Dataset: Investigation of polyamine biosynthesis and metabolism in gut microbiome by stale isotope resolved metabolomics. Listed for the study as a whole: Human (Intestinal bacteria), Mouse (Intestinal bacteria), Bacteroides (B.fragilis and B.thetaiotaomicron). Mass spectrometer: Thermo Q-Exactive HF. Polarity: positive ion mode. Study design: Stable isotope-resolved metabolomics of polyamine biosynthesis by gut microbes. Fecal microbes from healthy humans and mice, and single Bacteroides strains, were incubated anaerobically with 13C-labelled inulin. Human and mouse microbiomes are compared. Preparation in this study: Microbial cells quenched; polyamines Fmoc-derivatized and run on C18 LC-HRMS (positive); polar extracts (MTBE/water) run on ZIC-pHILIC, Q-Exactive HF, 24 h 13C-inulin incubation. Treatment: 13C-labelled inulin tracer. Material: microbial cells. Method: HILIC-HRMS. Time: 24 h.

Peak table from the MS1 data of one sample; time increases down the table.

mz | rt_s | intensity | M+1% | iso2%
353.087 | 550 | 1.5e6 | - | -
205.086 | 550 | 1.5e6 | 14 | -
230.186 | 550 | 1.4e6 | 19 | -
151.070 | 550 | 8.9e5 | - | -
236.113 | 550 | 8.2e5 | - | -
337.578 | 550 | 7.9e5 | 40 | -
132.102 | 550 | 7.6e5 | - | -
134.063 | 550 | 7.5e5 | - | -
151.090 | 550 | 7.4e5 | - | -
149.977 | 550 | 5.6e5 | - | -
337.077 | 550 | 5.0e5 | - | -
173.092 | 550 | 4.9e5 | - | -
335.070 | 550 | 4.4e5 | - | -
144.066 | 550 | 4.4e5 | - | -
179.121 | 550 | 4.0e5 | - | -
236.206 | 550 | 4.0e5 | - | -
116.017 | 550 | 3.5e5 | - | -
336.073 | 550 | 3.1e5 | - | -
132.054 | 550 | 3.0e5 | - | -
339.083 | 550 | 2.9e5 | - | -
152.093 | 550 | 2.8e5 | - | -
334.568 | 550 | 2.7e5 | - | -
340.086 | 550 | 2.6e5 | - | -
319.284 | 550 | 2.5e5 | - | -
341.592 | 550 | 2.5e5 | 66 | -
169.058 | 550 | 2.4e5 | - | -
308.243 | 550 | 2.4e5 | - | -
336.575 | 550 | 2.4e5 | - | -
341.090 | 550 | 2.3e5 | - | -
128.107 | 550 | 2.3e5 | - | -
340.588 | 550 | 2.3e5 | - | -
392.287 | 550 | 2.2e5 | - | -
246.181 | 550 | 2.2e5 | - | -
127.087 | 550 | 2.1e5 | - | -
290.134 | 550 | 2.1e5 | - | -
339.585 | 550 | 2.1e5 | - | -
176.055 | 550 | 2.1e5 | - | -
664.116 | 551 | 1.3e6 | 27 | -
286.151 | 551 | 1.2e6 | 13 | -
234.199 | 551 | 1.2e6 | - | -
276.261 | 551 | 5.2e5 | - | -
128.072 | 551 | 4.0e5 | - | -
235.203 | 551 | 3.4e5 | - | -
212.004 | 551 | 2.9e5 | - | -
322.295 | 551 | 2.8e5 | - | -
261.144 | 551 | 2.6e5 | - | -
238.213 | 551 | 2.6e5 | - | -
334.066 | 551 | 2.6e5 | - | -
291.216 | 551 | 2.6e5 | - | -
206.067 | 551 | 2.4e5 | - | -
237.209 | 551 | 2.1e5 | - | -
671.139 | 551 | 2.1e5 | - | -
159.104 | 551 | 2.0e5 | - | -
84.045 | 552 | 2.9e6 | - | -
73.065 | 552 | 2.5e6 | - | -
152.074 | 552 | 2.2e6 | - | -
133.061 | 552 | 1.6e6 | - | -
101.071 | 552 | 1.0e6 | - | -
151.070 | 552 | 7.7e5 | - | -
150.086 | 552 | 5.1e5 | - | -
148.066 | 552 | 4.4e5 | - | -
108.056 | 552 | 2.4e5 | - | -
669.132 | 553 | 4.6e5 | - | -
147.096 | 553 | 3.3e5 | - | -
675.153 | 553 | 3.2e5 | - | -
191.122 | 553 | 3.1e5 | - | -
148.066 | 553 | 3.0e5 | - | -
667.126 | 553 | 2.6e5 | - | -
350.077 | 553 | 2.2e5 | - | -
315.202 | 553 | 4.2e5 | 31 | -
352.083 | 553 | 2.6e5 | - | -
335.571 | 553 | 2.0e5 | - | -
338.581 | 555 | 2.3e5 | - | -
84.045 | 556 | 1.8e6 | - | -
151.070 | 556 | 8.9e5 | - | -
148.054 | 556 | 4.5e5 | - | -
100.076 | 556 | 2.7e6 | - | -
372.224 | 557 | 4.0e5 | - | -
295.096 | 557 | 2.8e5 | - | -
152.074 | 557 | 2.8e6 | - | -
151.070 | 557 | 1.1e6 | - | -
150.064 | 557 | 6.2e5 | - | -
151.109 | 557 | 5.5e5 | - | -
118.123 | 557 | 3.1e5 | - | -
180.124 | 557 | 2.1e5 | - | -
258.145 | 558 | 2.2e6 | 14 | -
118.082 | 558 | 3.7e5 | - | -
178.118 | 558 | 3.2e5 | - | -
80.050 | 560 | 1.8e6 | - | -
106.087 | 560 | 8.9e5 | - | -
102.124 | 561 | 8.1e5 | - | -
118.082 | 561 | 4.6e5 | - | -
148.065 | 561 | 4.2e5 | - | -
319.197 | 562 | 2.7e5 | - | -
74.061 | 562 | 2.7e6 | - | -
139.112 | 564 | 1.0e6 | 11 | -
371.101 | 564 | 7.8e5 | 37 | 16
153.127 | 564 | 7.4e5 | - | -
221.104 | 564 | 4.3e5 | - | -
132.077 | 564 | 3.5e5 | - | -
